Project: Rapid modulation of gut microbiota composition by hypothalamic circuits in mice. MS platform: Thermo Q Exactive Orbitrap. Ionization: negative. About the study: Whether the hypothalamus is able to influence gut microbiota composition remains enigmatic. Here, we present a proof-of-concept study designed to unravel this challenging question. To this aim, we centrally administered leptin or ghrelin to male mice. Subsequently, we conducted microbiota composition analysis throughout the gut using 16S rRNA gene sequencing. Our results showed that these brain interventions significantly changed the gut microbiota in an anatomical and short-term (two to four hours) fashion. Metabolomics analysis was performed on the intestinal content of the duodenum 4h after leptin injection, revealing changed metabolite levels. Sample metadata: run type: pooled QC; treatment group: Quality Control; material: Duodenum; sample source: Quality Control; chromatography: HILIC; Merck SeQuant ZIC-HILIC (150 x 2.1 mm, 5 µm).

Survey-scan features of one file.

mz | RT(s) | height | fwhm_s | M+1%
393.1928 | 57 | 4.1e5 | 10 | -
377.1985 | 57 | 3.4e5 | 14 | -
375.2758 | 57 | 3.4e5 | 17 | -
391.1788 | 57 | 2.8e5 | 10 | -
363.1819 | 57 | 1.8e5 | 17 | -
407.2114 | 57 | 1.7e5 | 14 | -
293.0497 | 57 | 1.5e5 | 10 | -
365.2471 | 57 | 1.5e5 | 17 | -
379.2137 | 57 | 1.4e5 | 10 | -
91.0074 | 61 | 7.2e5 | 37 | 4
66.0097 | 61 | 5.1e5 | 10 | -
349.2412 | 61 | 3.3e5 | 17 | -
131.0726 | 61 | 2.5e5 | 20 | -
187.0985 | 61 | 2.4e5 | 20 | -
91.0283 | 61 | 1.9e5 | 24 | -
129.0207 | 61 | 1.6e5 | 17 | -
172.0276 | 61 | 1.6e5 | 14 | -
79.9567 | 61 | 8.8e4 | 24 | -
130.0522 | 61 | 6.7e4 | 63 | -
449.2546 | 61 | 6.5e4 | 30 | -
381.1930 | 61 | 5.9e4 | 37 | -
176.0395 | 61 | 4.6e4 | 30 | -
136.0358 | 61 | 4.6e4 | 17 | -
289.0678 | 61 | 4.2e4 | 24 | -
185.0574 | 61 | 3.9e4 | 60 | -
135.9722 | 64 | 4.3e5 | 17 | -
96.0100 | 64 | 3.4e5 | 14 | -
166.0156 | 64 | 2.7e5 | 17 | -
290.1066 | 64 | 1.9e5 | 10 | -
139.0050 | 64 | 1.7e5 | 14 | -
91.0097 | 64 | 1.2e5 | 17 | -
91.0150 | 64 | 5.8e4 | 30 | -
331.1223 | 68 | 6.9e5 | 10 | -
313.0995 | 68 | 5.1e5 | 13 | -
134.8960 | 68 | 3.4e5 | 13 | -
315.0966 | 68 | 1.7e5 | 10 | -
885.5526 | 68 | 1.3e5 | 13 | 43
156.0064 | 68 | 1.1e5 | 24 | -
137.0005 | 68 | 1.1e5 | 39 | -
126.0210 | 68 | 1.0e5 | 13 | -
144.0467 | 68 | 8.9e4 | 13 | -
132.0501 | 68 | 8.2e4 | 17 | -
164.0478 | 68 | 5.8e4 | 20 | -
164.9951 | 68 | 4.2e4 | 13 | -
858.5253 | 68 | 3.4e4 | 13 | -
138.0210 | 71 | 6.9e5 | 13 | -
148.0451 | 71 | 4.5e5 | 17 | -
185.0829 | 71 | 4.0e5 | 17 | -
281.0990 | 71 | 2.9e5 | 16 | -
257.1760 | 71 | 2.3e5 | 20 | -
233.1552 | 71 | 1.8e5 | 13 | -
129.0319 | 71 | 9.7e4 | 13 | -
136.0529 | 71 | 8.7e4 | 20 | -
140.0114 | 71 | 7.6e4 | 115 | -
416.2651 | 71 | 5.3e4 | 24 | -
61.9864 | 74 | 4.0e5 | 20 | -
271.2277 | 74 | 3.4e5 | 16 | -
441.2413 | 74 | 3.2e5 | 16 | -
121.0057 | 74 | 3.2e5 | 13 | -
159.1038 | 74 | 2.9e5 | 17 | -
140.9874 | 74 | 2.1e5 | 13 | -
118.0173 | 74 | 1.7e5 | 26 | -
143.0725 | 74 | 1.7e5 | 13 | -
109.0420 | 74 | 1.4e5 | 17 | -
517.2818 | 74 | 1.0e5 | 16 | -
142.9251 | 74 | 9.5e4 | 13 | -
222.0119 | 74 | 7.6e4 | 23 | -
126.9063 | 74 | 7.1e4 | 13 | -
218.9657 | 77 | 6.5e5 | 20 | -
227.1294 | 77 | 2.5e5 | 20 | -
227.0931 | 77 | 2.2e5 | 13 | -
126.9304 | 77 | 1.4e5 | 13 | -
110.0009 | 77 | 1.0e5 | 33 | -
112.0166 | 77 | 3.6e4 | 23 | -
287.0358 | 81 | 6.1e5 | 10 | -
137.0257 | 81 | 5.4e5 | 16 | -
201.1139 | 81 | 4.4e5 | 13 | -
377.1582 | 81 | 4.0e5 | 16 | -
134.0009 | 81 | 3.8e5 | 16 | -
71.0139 | 81 | 3.7e5 | 10 | -
127.0415 | 81 | 3.7e5 | 20 | -
329.2335 | 81 | 2.7e5 | 13 | -
309.1041 | 81 | 2.4e5 | 20 | -
387.2393 | 81 | 2.2e5 | 13 | -
211.0982 | 81 | 2.1e5 | 13 | -
145.0882 | 81 | 2.0e5 | 10 | -
229.0040 | 81 | 1.8e5 | 13 | -
185.1191 | 81 | 1.7e5 | 10 | -
79.9577 | 81 | 1.4e5 | 16 | -
225.1135 | 81 | 1.2e5 | 10 | -
269.1393 | 81 | 9.7e4 | 13 | -
383.2078 | 81 | 7.3e4 | 19 | -
297.1709 | 81 | 6.2e4 | 13 | -
353.2341 | 81 | 5.1e4 | 13 | -
194.0832 | 81 | 4.8e4 | 39 | -
144.9247 | 84 | 7.3e5 | 19 | -
91.0074 | 84 | 5.4e5 | 29 | -
161.0831 | 84 | 4.6e5 | 10 | -
389.2548 | 84 | 4.2e5 | 13 | -
283.1550 | 84 | 3.5e5 | 10 | -
